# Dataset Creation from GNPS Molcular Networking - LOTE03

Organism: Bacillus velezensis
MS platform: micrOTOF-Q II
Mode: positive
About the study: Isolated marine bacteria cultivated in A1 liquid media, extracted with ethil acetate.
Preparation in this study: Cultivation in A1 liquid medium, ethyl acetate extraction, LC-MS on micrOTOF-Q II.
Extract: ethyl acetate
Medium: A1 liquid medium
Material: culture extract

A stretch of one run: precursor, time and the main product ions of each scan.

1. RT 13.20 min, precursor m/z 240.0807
91.0488 4
92.0436 9
94.0592 45
95.0620 5
99.0025 10
104.0457 12
117.0550 5
118.0616 8
119.0146 7
120.0416 100
121.0451 8
128.0475 6
132.0435 11
146.0601 27

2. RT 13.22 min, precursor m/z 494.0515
282.9984 8
314.9828 14
316.9854 12
329.9966 17
330.9992 8
345.0201 9
347.0403 9
357.0051 100
358.0054 21
359.0023 18
391.0238 74
392.0298 21
393.0249 16
494.0533 32

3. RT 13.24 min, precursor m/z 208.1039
103.0503 26
104.0477 7
117.0565 4
118.0603 8
120.0437 6
128.0472 29
129.0478 9
130.0633 100
131.0693 23
144.0796 11
146.0851 16
154.0659 16
172.0784 42
173.0813 6

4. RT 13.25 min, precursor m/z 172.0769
89.0244 15
101.0321 11
102.0491 21
103.0469 100
105.0269 16
115.0594 20
116.0530 13
126.0782 12
127.0639 23
128.0492 54
129.0433 44
130.0545 23
139.0653 12
154.0532 12

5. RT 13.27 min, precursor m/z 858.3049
277.1227 11
282.0701 10
321.1957 11
366.2294 10
413.1357 8
501.2242 15
502.2390 24
621.2303 9
724.2245 13
725.2290 10
840.2884 13
841.2920 100
842.2976 75
843.2936 18

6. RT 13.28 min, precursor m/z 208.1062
92.0216 6
103.0503 26
104.0482 8
118.0611 9
128.0474 38
129.0482 12
130.0637 100
131.0680 27
144.0789 16
146.0875 24
154.0650 28
172.0794 52
173.0806 13
190.0919 8

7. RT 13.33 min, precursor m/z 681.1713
353.1144 3
391.0435 4
420.2377 3
444.0993 3
456.0634 3
462.1185 5
463.1156 3
470.0844 3
475.0975 3
527.1415 6
528.1209 5
545.1398 4
679.1832 7
681.1680 100

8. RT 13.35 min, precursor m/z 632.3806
118.0585 27
130.0603 39
132.0390 26
146.1041 55
172.0728 100
173.0782 21
190.0921 37
208.0931 47
287.1002 21
288.1206 27
345.1791 25
398.3379 31
630.2047 32
630.2868 32

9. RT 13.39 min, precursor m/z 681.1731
391.0409 3
444.1020 2
455.0032 2
456.0772 3
457.0514 3
462.1128 3
509.1247 2
510.1151 2
511.0762 2
527.1380 5
528.1313 2
529.1145 2
679.1766 7
681.1685 100

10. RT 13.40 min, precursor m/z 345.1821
91.0454 33
92.0482 17
121.0621 14
269.9718 37
275.1973 22
283.0667 16
287.9818 100
288.9788 12
289.9796 21
297.0196 12
299.1350 12
327.1304 26
329.0752 13
343.1066 16

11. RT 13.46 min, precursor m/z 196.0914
89.0282 43
91.0429 34
93.0646 59
95.0786 70
97.0596 41
106.0737 38
115.0367 48
116.0568 68
117.0529 100
118.0575 36
125.0701 48
130.0450 37
139.1043 35
143.0612 35

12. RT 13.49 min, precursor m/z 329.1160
103.0526 15
118.0596 17
146.0616 22
249.1034 14
267.1079 38
268.1155 19
275.0779 12
283.1070 100
284.1221 25
293.0888 20
294.0834 13
309.1269 20
311.1017 51
329.1119 15

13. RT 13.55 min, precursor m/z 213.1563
95.0750 51
98.0557 66
103.0459 92
108.0708 37
114.0410 24
114.0910 29
115.0503 100
116.0537 41
117.0471 24
118.0620 20
121.0615 21
127.0519 34
137.0521 34
156.1559 21

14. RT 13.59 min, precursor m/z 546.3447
120.0418 100
121.0443 8
138.0545 14
355.2639 11
356.2632 3
373.2698 4

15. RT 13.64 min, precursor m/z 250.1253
91.0459 4
105.0331 3
107.0325 91
108.0396 19
109.0470 43
119.0314 8
120.0465 4
125.0004 7
134.0446 100
135.0531 9
150.0010 14
167.0296 3
182.0543 32
183.0540 4

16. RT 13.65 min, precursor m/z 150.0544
96.0793 12
104.0463 100
105.0438 43
132.0421 58
134.0589 12

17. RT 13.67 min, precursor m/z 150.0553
69.7822 11
104.0462 100
132.0560 23
134.3774 7
135.2606 8
150.0540 35

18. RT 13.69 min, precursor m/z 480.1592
116.0449 8
271.0867 9
283.0923 4
295.0839 3
297.1010 38
298.1072 10
299.0900 4
315.1142 9
325.0955 46
326.1010 9
343.1098 100
344.1116 26
345.1195 4
480.1554 51

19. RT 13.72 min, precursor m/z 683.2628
137.0233 9
282.1773 14
393.2232 7
418.1964 100
419.1996 24
420.2097 6
529.2303 53
530.2304 17
547.2413 49
548.2418 19
637.2465 24
638.2512 8
681.2438 7
683.2601 51

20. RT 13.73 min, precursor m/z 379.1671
91.0482 19
103.0524 18
120.0742 44
130.0635 35
132.0412 9
261.1192 100
262.1252 9
263.1071 13
269.1835 14
309.0915 16
318.0935 12
323.2487 10
347.1211 8
363.1166 12

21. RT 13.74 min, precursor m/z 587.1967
261.1024 3
271.0870 4
289.0838 3
315.0723 11
386.1285 4
388.1287 4
414.1197 4
415.1261 3
432.1349 11
433.1343 5
450.1440 100
451.1448 44
452.1485 6
585.2767 3

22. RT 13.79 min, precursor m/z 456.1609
259.0856 14
265.0993 8
277.1022 32
278.1109 21
280.1198 10
282.1774 9
317.0968 9
336.2029 9
354.1993 11
436.1247 50
437.1403 15
438.1414 9
438.2564 12
454.1455 100

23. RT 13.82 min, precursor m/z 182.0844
91.0479 51
93.0500 29
96.0374 42
97.0405 31
107.0636 24
108.0878 16
110.0547 100
111.0687 23
134.0540 34
135.0877 12
136.0756 40
137.0936 19
140.0812 18
164.0849 52

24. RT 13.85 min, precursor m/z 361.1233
103.0569 10
104.0531 9
105.0328 16
116.0458 57
117.0533 14
120.0423 10
144.0462 100
299.1276 12
314.1127 10
342.1341 9
343.1424 11
344.0964 13
345.1363 11
359.2029 24

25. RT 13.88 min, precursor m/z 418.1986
105.0569 5
119.0789 7
261.1191 10
271.1046 5
282.1432 6
303.1018 6
385.2138 5
399.1989 5
400.1426 6
402.1640 8
403.2339 7
415.3357 8
416.2111 14
416.3511 100

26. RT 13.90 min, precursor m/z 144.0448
99.0213 23
112.0091 57
112.9562 20
113.0275 100
114.1499 4
118.0488 20
128.0514 26

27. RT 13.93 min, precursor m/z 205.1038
91.0516 43
93.0509 59
94.0618 43
103.0512 41
108.0122 30
112.0657 89
115.0489 100
117.0582 54
120.0462 58
126.0812 58
130.0350 32
144.0689 44
158.0507 43
176.0417 34

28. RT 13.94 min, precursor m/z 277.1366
95.0134 49
97.0644 38
103.0508 61
109.0507 31
117.0487 100
120.0527 37
132.0795 46
136.0409 34
143.0618 42
184.1650 31
209.0496 37
259.1227 31
263.0589 45
275.1114 31

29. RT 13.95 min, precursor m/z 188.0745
89.0322 58
91.0507 14
94.0639 20
101.0338 36
102.0356 20
107.0543 15
113.0353 38
115.0508 100
116.0631 25
118.0639 27
119.0520 20
128.0288 17
142.0721 17
143.0650 15

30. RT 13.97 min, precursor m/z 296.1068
92.0450 20
116.0481 9
120.0432 57
132.0430 8
133.0648 6
161.0684 54
162.0717 8
261.0751 9
277.1068 8
277.1980 7
278.0898 100
279.0863 67
280.0762 12
296.1048 89
